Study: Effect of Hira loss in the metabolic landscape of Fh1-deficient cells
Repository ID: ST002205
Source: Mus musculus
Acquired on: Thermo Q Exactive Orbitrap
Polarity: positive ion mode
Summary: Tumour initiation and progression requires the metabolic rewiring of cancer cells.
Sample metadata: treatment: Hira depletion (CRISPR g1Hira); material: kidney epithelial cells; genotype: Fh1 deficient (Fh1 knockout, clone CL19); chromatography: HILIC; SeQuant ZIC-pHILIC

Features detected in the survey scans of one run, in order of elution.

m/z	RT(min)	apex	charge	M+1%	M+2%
275.103	16.44	7.8e5	-	-	-
357.252	16.44	2.6e5	-	-	-
386.206	16.44	2.2e5	-	-	-
251.000	16.46	1.7e6	1	8	-
111.055	16.46	4.6e5	-	-	-
339.620	16.46	4.6e5	-	-	-
262.907	16.46	2.9e5	-	-	-
421.173	16.46	2.5e5	-	-	-
656.251	16.48	5.0e5	1	30	-
406.189	16.48	4.4e5	-	-	-
139.050	16.48	3.6e5	-	-	-
300.645	16.48	3.1e5	-	-	-
831.110	16.48	2.7e5	-	-	-
169.097	16.48	2.4e5	-	-	-
142.050	16.48	2.2e5	-	-	-
124.087	16.50	2.1e6	1	8	-
72.081	16.50	5.6e5	-	-	-
190.050	16.50	2.0e5	-	-	-
89.107	16.52	5.8e5	-	-	-
128.082	16.52	3.1e5	-	-	-
158.165	16.52	2.6e5	-	-	-
102.055	16.52	2.2e5	-	-	-
86.096	16.52	2.1e5	-	-	-
216.066	16.54	4.4e5	-	-	-
129.138	16.58	1.4e6	-	-	-
405.199	16.58	1.4e6	1	21	-
112.112	16.58	3.4e5	-	-	-
173.078	16.60	2.7e5	-	-	-
183.975	16.60	2.3e5	-	-	-
215.125	16.62	9.2e5	-	-	-
142.948	16.62	8.7e5	-	-	-
243.120	16.62	3.2e5	-	-	-
362.023	16.62	2.9e5	-	-	-
140.971	16.62	2.5e5	-	-	-
213.109	16.62	2.4e5	-	-	-
106.972	16.64	2.1e6	-	-	-
256.059	16.64	1.2e6	1	13	-
164.930	16.64	1.2e6	-	-	-
229.141	16.64	7.7e5	-	-	-
273.167	16.64	5.1e5	-	-	-
